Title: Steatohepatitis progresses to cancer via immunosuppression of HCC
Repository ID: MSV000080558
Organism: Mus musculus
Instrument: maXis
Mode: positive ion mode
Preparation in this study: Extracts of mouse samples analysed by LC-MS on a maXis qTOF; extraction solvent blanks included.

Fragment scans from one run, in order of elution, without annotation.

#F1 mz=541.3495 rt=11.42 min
  141.122,4
  234.085,18
  235.093,5
  243.106,4
  270.280,6
  282.275,22
  283.279,8
  300.295,9
  466.811,4
  469.141,5
  485.295,6
  538.317,9
  539.376,5
  541.349,100

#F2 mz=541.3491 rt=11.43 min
  234.086,22
  235.094,8
  243.144,3
  256.281,4
  282.283,12
  300.259,3
  300.292,9
  475.366,4
  497.276,4
  538.318,6
  538.380,3
  538.620,3
  539.388,4
  541.350,100

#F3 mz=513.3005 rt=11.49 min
  163.130,5
  182.053,5
  202.094,7
  272.125,5
  277.230,9
  294.313,5
  338.333,5
  457.245,9
  462.675,5
  488.159,7
  493.324,6
  510.367,5
  511.332,9
  513.297,100

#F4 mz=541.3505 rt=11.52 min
  189.009,3
  234.085,14
  235.077,3
  282.280,6
  284.292,4
  300.289,13
  301.290,2
  331.339,2
  522.527,3
  538.340,3
  538.616,3
  539.292,3
  539.401,7
  541.350,100

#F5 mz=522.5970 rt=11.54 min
  187.045,2
  205.168,2
  209.148,1
  237.108,2
  254.114,2
  258.820,2
  282.248,2
  284.295,2
  301.211,2
  302.976,2
  456.230,2
  505.422,2
  519.448,2
  522.597,100

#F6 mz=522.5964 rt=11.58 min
  121.101,2
  204.887,2
  257.002,2
  269.043,2
  285.244,2
  300.204,2
  377.328,2
  480.455,2
  483.348,2
  492.566,2
  501.037,2
  501.405,1
  520.578,3
  522.594,100

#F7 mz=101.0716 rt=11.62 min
  89.007,9
  98.019,10
  101.072,100

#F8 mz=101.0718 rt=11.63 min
  89.002,11
  93.047,8
  98.008,9
  101.071,100

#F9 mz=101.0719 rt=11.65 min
  88.003,8
  101.072,100

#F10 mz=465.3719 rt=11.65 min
  107.089,5
  121.103,9
  122.103,4
  142.035,5
  155.008,5
  256.314,4
  266.257,6
  282.951,4
  316.773,4
  357.719,5
  391.358,6
  425.373,4
  462.465,4
  465.370,100

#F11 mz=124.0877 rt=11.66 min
  83.062,3
  84.044,2
  116.973,1
  124.088,100

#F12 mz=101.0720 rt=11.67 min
  89.007,6
  98.010,21
  101.072,100

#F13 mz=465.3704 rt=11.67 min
  86.104,3
  149.018,3
  191.097,10
  212.135,3
  226.950,3
  258.026,4
  285.819,3
  328.740,4
  347.084,3
  390.082,3
  399.363,3
  435.324,4
  463.382,4
  465.370,100

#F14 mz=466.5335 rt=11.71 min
  107.957,2
  137.134,2
  145.102,2
  149.131,2
  171.100,2
  184.897,2
  199.005,2
  212.881,2
  213.162,2
  259.210,2
  310.167,2
  351.191,3
  422.736,3
  466.534,100

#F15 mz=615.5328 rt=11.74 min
  239.059,1
  277.179,1
  277.214,1
  333.275,2
  334.280,1
  355.081,1
  355.205,1
  598.634,1
  600.473,2
  601.507,1
  612.463,2
  612.527,1
  613.520,5
  615.534,100

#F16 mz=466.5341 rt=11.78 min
  121.102,3
  184.073,3
  204.785,2
  205.120,3
  263.219,2
  273.016,2
  284.065,2
  299.063,3
  316.984,2
  319.301,2
  389.386,2
  399.372,2
  443.780,3
  466.537,100

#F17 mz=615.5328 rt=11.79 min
  140.067,1
  151.093,1
  184.887,1
  305.246,1
  315.229,1
  333.273,4
  335.149,1
  496.184,1
  612.487,2
  612.548,1
  613.393,2
  613.438,2
  613.524,4
  615.533,100

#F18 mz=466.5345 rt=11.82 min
  109.099,2
  127.077,4
  133.104,2
  266.177,3
  270.020,3
  320.301,3
  325.126,2
  326.245,2
  407.289,2
  432.268,2
  444.285,2
  464.247,2
  464.388,5
  466.537,100

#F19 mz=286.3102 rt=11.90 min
  86.108,10
  116.970,32
  192.870,9
  204.861,9
  230.872,10
  233.900,31
  234.909,11
  242.855,9
  245.885,12
  261.894,27
  263.891,12
  279.903,35
  284.294,10
  286.307,100

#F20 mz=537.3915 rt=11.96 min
  173.096,12
  189.044,8
  201.090,6
  252.266,7
  258.157,26
  259.160,8
  282.279,17
  283.278,11
  284.328,8
  300.288,33
  302.222,8
  303.221,8
  491.719,7
  537.388,100

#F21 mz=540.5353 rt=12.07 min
  235.164,8
  258.163,12
  282.278,49
  284.302,9
  300.289,45
  302.303,8
  483.364,8
  537.339,8
  537.384,23
  537.558,13
  537.615,82
  538.388,28
  538.621,17
  540.531,100

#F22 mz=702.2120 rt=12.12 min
  223.063,66
  224.062,58
  225.043,83
  285.008,36
  297.085,42
  299.064,72
  355.070,58
  359.022,44
  371.100,100
  373.099,26
  429.085,65
  445.118,93
  447.119,32
  702.214,30

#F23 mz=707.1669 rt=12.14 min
  184.073,6
  223.062,10
  225.042,14
  226.040,7
  299.055,9
  299.086,7
  355.067,9
  360.024,6
  371.094,12
  373.093,11
  374.108,6
  704.211,6
  705.570,6
  707.167,100

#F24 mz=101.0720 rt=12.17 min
  88.995,7
  97.009,7
  101.073,100

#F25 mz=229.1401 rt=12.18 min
  111.088,8
  119.979,12
  131.987,15
  163.966,5
  164.967,14
  184.888,14
  185.118,9
  186.946,8
  186.984,8
  229.140,100

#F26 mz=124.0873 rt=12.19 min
  115.964,1
  124.087,100

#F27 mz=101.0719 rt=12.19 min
  98.015,10
  101.072,100

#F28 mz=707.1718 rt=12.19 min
  184.073,14
  286.016,13
  300.063,10
  307.318,9
  373.092,15
  374.096,8
  440.211,13
  447.140,10
  495.266,13
  551.325,9
  703.440,9
  703.579,8
  705.395,7
  707.164,100

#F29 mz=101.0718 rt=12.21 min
  82.062,8
  87.520,3
  91.505,7
  98.508,8
  101.072,100

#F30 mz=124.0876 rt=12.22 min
  78.035,1
  81.054,1
  124.087,100

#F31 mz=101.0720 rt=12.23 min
  79.964,10
  80.087,8
  89.002,9
  98.011,6
  101.074,100

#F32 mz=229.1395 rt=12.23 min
  109.099,5
  130.064,5
  149.071,7
  173.072,5
  184.889,10
  229.142,100

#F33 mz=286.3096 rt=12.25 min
  101.073,7
  118.969,11
  225.001,9
  233.901,31
  234.900,7
  243.882,12
  245.880,9
  251.889,10
  261.892,32
  263.750,8
  263.885,28
  279.898,24
  284.333,8
  286.310,100

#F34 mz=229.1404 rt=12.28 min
  90.977,9
  109.107,12
  132.057,6
  148.082,7
  167.058,18
  184.888,25
  196.076,9
  202.097,8
  229.139,100

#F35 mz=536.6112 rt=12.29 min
  149.099,4
  155.090,3
  209.146,3
  254.228,3
  262.276,3
  268.126,4
  270.272,4
  282.278,5
  284.294,4
  284.328,4
  300.289,8
  449.374,3
  517.467,3
  536.615,100

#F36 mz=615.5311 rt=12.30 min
  75.043,1
  223.131,1
  257.222,1
  305.242,1
  333.272,3
  337.177,1
  338.158,1
  388.316,1
  473.400,1
  601.486,1
  612.509,2
  612.578,1
  613.514,5
  615.532,100

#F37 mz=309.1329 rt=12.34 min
  133.076,11
  135.120,11
  137.134,14
  156.892,16
  175.045,9
  245.887,13
  247.245,13
  263.204,17
  265.256,11
  268.117,13
  270.277,17
  296.687,11
  307.273,20
  309.129,100

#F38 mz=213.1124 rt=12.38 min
  130.089,18
  130.927,10
  153.107,15
  182.099,7
  211.083,14
  213.114,100

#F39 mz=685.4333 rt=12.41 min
  163.128,7
  197.079,6
  250.977,7
  303.235,6
  515.428,6
  567.483,6
  585.594,7
  649.468,9
  682.546,7
  683.391,6
  683.458,6
  683.480,7
  683.545,14
  685.433,100

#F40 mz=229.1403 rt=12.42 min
  119.973,4
  141.939,5
  144.987,6
  146.956,4
  149.074,5
  159.955,7
  162.048,6
  175.107,4
  181.961,4
  184.882,5
  189.112,5
  189.979,5
  213.104,6
  229.141,100

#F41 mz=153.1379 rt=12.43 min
  112.088,7
  141.017,9
  153.136,100

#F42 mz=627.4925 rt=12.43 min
  183.114,5
  193.159,6
  204.085,7
  301.246,7
  320.231,6
  522.498,8
  591.471,8
  609.474,7
  624.477,16
  624.559,6
  625.424,23
  625.480,64
  625.894,6
  627.493,100

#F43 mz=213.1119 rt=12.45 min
  129.069,36
  130.090,100
  195.138,37
  195.964,15

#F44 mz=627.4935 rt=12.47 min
  131.084,6
  137.135,6
  197.126,8
  200.062,5
  259.194,6
  317.213,9
  346.247,12
  371.100,6
  372.081,5
  423.327,5
  610.489,7
  625.411,19
  625.479,65
  627.493,100

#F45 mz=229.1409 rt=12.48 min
  116.975,5
  144.987,5
  149.079,7
  156.985,5
  161.077,5
  163.966,15
  172.083,6
  175.063,6
  181.979,4
  184.888,13
  188.908,7
  190.070,5
  221.002,5
  229.141,100

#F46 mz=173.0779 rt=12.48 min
  130.059,11
  132.049,7
  155.055,10
  158.970,5
  173.079,100

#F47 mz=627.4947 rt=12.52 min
  161.140,4
  190.905,5
  275.163,7
  313.268,6
  318.208,5
  342.999,4
  371.110,4
  529.483,4
  609.486,5
  610.484,6
  624.461,8
  625.477,75
  625.547,4
  627.493,100

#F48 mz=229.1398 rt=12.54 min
  90.981,9
  115.963,6
  118.996,12
  121.970,4
  131.059,11
  147.956,7
  148.084,9
  148.118,7
  173.082,12
  185.894,10
  206.001,13
  229.138,100

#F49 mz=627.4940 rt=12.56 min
  118.091,4
  149.132,6
  252.278,5
  297.265,7
  318.219,5
  346.247,7
  363.220,4
  492.305,5
  609.467,7
  610.475,5
  612.472,4
  625.415,14
  625.479,92
  627.491,100

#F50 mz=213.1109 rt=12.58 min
  130.067,9
  130.086,9
  149.962,5
  150.008,4
  198.090,7
  213.113,100

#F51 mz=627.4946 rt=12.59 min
  121.104,3
  123.044,3
  150.889,3
  226.044,3
  247.164,5
  248.185,3
  299.059,4
  346.246,6
  348.261,4
  624.457,9
  625.310,5
  625.406,11
  625.478,95
  627.493,100

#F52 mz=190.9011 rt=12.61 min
  125.067,91
  149.111,100
  189.100,95

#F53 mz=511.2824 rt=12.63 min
  133.082,4
  142.938,54
  235.135,5
  256.274,4
  260.134,5
  268.263,4
  291.080,4
  325.711,4
  412.185,5
  464.516,5
  508.379,6
  508.580,100
  509.582,49
  511.279,11

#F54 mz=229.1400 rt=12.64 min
  86.098,6
  119.979,5
  142.991,4
  144.959,6
  158.965,9
  158.984,6
  161.018,6
  162.035,5
  163.956,5
  185.998,9
  186.981,12
  197.106,5
  202.865,5
  229.139,100

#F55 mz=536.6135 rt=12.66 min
  282.272,6
  282.867,2
  284.292,4
  284.341,5
  285.336,3
  293.206,3
  304.245,2
  308.240,2
  339.313,2
  464.760,3
  503.830,2
  533.409,2
  534.592,3
  536.613,100

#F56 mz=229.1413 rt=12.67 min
  107.051,5
  112.111,3
  130.085,4
  142.994,5
  145.954,5
  147.094,4
  150.067,3
  157.122,5
  164.966,7
  172.048,3
  184.892,2
  187.981,4
  204.985,2
  229.142,100

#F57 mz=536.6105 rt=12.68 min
  173.090,2
  257.268,2
  272.197,2
  282.281,5
  300.299,5
  336.778,2
  369.355,4
  381.800,2
  489.831,3
  494.535,2
  515.352,4
  521.550,3
  534.550,4
  536.612,100

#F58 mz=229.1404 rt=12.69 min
  112.051,7
  119.978,8
  145.955,7
  149.069,7
  150.069,8
  165.126,7
  184.897,13
  186.980,11
  187.112,6
  198.101,6
  211.116,7
  229.140,100

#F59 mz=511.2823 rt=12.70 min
  142.938,70
  157.982,4
  160.952,6
  247.063,4
  270.316,4
  276.086,6
  331.325,4
  413.058,7
  467.289,4
  501.149,4
  508.584,100
  509.110,4
  509.584,50
  511.279,33

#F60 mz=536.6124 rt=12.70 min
  189.012,3
  282.278,4
  300.286,3
  315.200,3
  344.769,3
  354.805,3
  430.481,3
  447.848,3
  474.422,3
  485.362,2
  489.794,4
  490.801,3
  534.547,3
  536.614,100

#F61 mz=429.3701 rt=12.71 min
  145.104,12
  165.083,12
  166.101,16
  184.888,13
  187.016,18
  203.143,13
  205.121,14
  211.036,24
  216.123,13
  291.296,14
  362.826,14
  404.806,12
  427.301,38
  429.371,100

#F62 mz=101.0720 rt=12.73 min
  98.007,7
  101.072,100

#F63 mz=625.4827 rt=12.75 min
  90.977,5
  166.093,5
  236.145,6
  261.144,5
  272.200,6
  275.173,7
  313.271,5
  346.246,6
  383.259,7
  463.309,5
  622.014,5
  622.052,5
  623.441,12
  625.479,100

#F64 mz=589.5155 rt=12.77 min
  125.097,9
  151.151,5
  167.142,4
  247.239,9
  265.249,9
  277.238,4
  311.294,11
  473.408,5
  475.386,4
  493.447,5
  511.285,17
  586.477,14
  587.495,34
  589.518,100

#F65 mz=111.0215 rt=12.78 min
  88.006,30
  88.055,21
  97.010,100
  98.007,15
  106.018,14
  106.044,14
  109.020,17

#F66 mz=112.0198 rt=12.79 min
  88.008,43
  89.005,16
  97.011,100
  100.018,14
  106.013,71
  109.020,16
  110.016,36

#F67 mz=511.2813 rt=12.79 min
  91.040,4
  142.937,45
  160.946,9
  162.999,4
  249.233,4
  256.265,4
  305.208,4
  317.905,4
  342.770,5
  419.400,5
  431.305,4
  485.824,5
  508.581,100
  509.583,43

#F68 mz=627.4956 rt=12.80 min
  276.174,4
  299.068,5
  299.211,4
  311.292,4
  314.285,6
  317.066,5
  371.104,4
  612.531,6
  624.072,4
  624.452,5
  625.398,9
  625.484,83
  625.563,10
  627.492,100

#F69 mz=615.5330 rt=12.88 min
  101.072,1
  129.067,1
  305.249,1
  311.298,2
  333.273,1
  339.308,1
  453.332,1
  532.097,1
  559.510,1
  594.573,1
  612.525,2
  612.579,1
  613.515,5
  615.533,100

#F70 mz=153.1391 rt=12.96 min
  113.086,6
  126.078,7
  136.109,7
  153.137,100

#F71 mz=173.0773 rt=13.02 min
  130.061,18
  173.078,100

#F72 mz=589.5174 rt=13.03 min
  83.088,15
  135.122,14
  177.159,12
  247.244,9
  311.264,10
  311.293,60
  451.900,9
  527.478,13
  571.505,9
  574.525,10
  586.505,30
  587.422,24
  587.500,18
  589.516,100

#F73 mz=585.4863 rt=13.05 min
  80.951,6
  119.085,6
  151.147,6
  223.146,6
  235.130,10
  236.139,9
  268.875,6
  277.143,6
  281.263,9
  414.057,6
  582.376,8
  582.462,6
  583.433,15
  585.485,100

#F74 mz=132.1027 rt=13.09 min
  86.098,100
  87.109,8
  88.005,4
  111.025,11
  121.960,8
  123.970,5
  132.102,100

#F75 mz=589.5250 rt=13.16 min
  121.103,12
  133.103,12
  247.245,17
  265.250,13
  311.263,18
  311.297,100
  511.287,18
  543.479,13
  573.515,18
  574.517,11
  586.487,37
  587.247,11
  587.418,26
  587.558,31

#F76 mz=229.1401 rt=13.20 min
  129.965,3
  142.987,5
  145.073,6
  145.953,8
  149.071,5
  162.078,3
  163.965,7
  181.973,8
  184.887,11
  189.113,4
  190.097,3
  199.023,5
  200.969,3
  229.140,100

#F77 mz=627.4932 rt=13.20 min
  121.104,10
  226.957,8
  248.161,8
  250.155,9
  282.283,8
  299.062,11
  322.133,7
  418.790,8
  489.868,7
  611.532,10
  625.353,11
  625.407,12
  625.479,42
  627.493,100

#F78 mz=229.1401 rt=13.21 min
  82.947,2
  118.967,3
  142.993,8
  146.958,4
  149.067,4
  163.961,15
  165.960,4
  184.888,13
  186.979,10
  189.110,11
  200.131,3
  204.988,5
  211.124,7
  229.140,100

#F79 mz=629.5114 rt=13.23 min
  131.111,7
  135.000,7
  268.002,6
  278.991,6
  308.356,6
  371.106,7
  611.496,9
  612.507,11
  613.519,7
  626.393,8
  626.486,6
  627.426,11
  627.493,100
  629.503,86

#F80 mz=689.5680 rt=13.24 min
  168.138,4
  197.081,4
  223.149,5
  254.191,4
  307.710,4
  476.315,4
  685.543,5
  686.480,5
  686.579,13
  686.646,5
  687.508,6
  687.565,9
  687.651,7
  689.574,100

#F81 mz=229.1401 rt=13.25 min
  127.972,6
  145.951,7
  148.075,6
  161.017,7
  163.000,6
  182.895,7
  184.887,13
  187.979,6
  189.110,8
  190.112,10
  229.141,100

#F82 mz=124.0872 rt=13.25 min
  107.060,1
  124.087,100

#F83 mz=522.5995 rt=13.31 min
  80.955,5
  139.947,4
  180.173,3
  188.910,3
  190.901,8
  252.869,4
  282.287,3
  284.311,3
  284.819,4
  338.201,3
  504.851,3
  505.538,4
  520.582,6
  522.598,100

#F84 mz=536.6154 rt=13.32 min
  90.979,4
  95.080,6
  172.866,5
  217.046,4
  226.950,4
  246.814,5
  256.262,6
  270.330,6
  285.812,4
  316.844,4
  326.769,5
  533.837,4
  534.378,4
  536.614,100

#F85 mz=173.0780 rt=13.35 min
  86.096,8
  133.931,14
  164.135,11
  173.077,100

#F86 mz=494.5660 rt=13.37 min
  158.964,5
  213.150,2
  254.009,2
  255.292,2
  263.151,3
  275.233,2
  302.978,2
  323.153,2
  323.200,2
  326.878,4
  476.877,2
  479.918,2
  492.530,2
  494.565,100

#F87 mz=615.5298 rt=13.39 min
  101.071,1
  139.003,1
  164.918,1
  218.917,1
  333.276,4
  369.007,1
  538.435,1
  577.514,1
  581.445,1
  595.534,1
  605.388,1
  612.568,1
  613.506,2
  615.531,100

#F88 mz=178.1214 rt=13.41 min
  95.063,7
  135.926,10
  162.101,6
  175.978,13
  178.121,100

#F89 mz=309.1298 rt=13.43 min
  80.952,6
  139.999,16
  172.103,8
  175.035,9
  184.891,8
  193.118,12
  210.857,10
  243.876,8
  243.939,7
  249.148,10
  289.260,5
  307.156,4
  307.261,6
  309.129,100

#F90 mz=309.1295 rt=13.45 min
  82.947,8
  90.975,17
  133.076,10
  135.916,6
  139.076,11
  190.898,9
  218.133,15
  245.988,9
  255.245,13
  264.246,17
  269.968,7
  289.254,8
  307.264,9
  309.130,100

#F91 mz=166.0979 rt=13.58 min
  83.059,13
  84.045,14
  120.080,10
  124.085,36
  125.087,12
  126.103,10
  148.087,21
  166.096,100
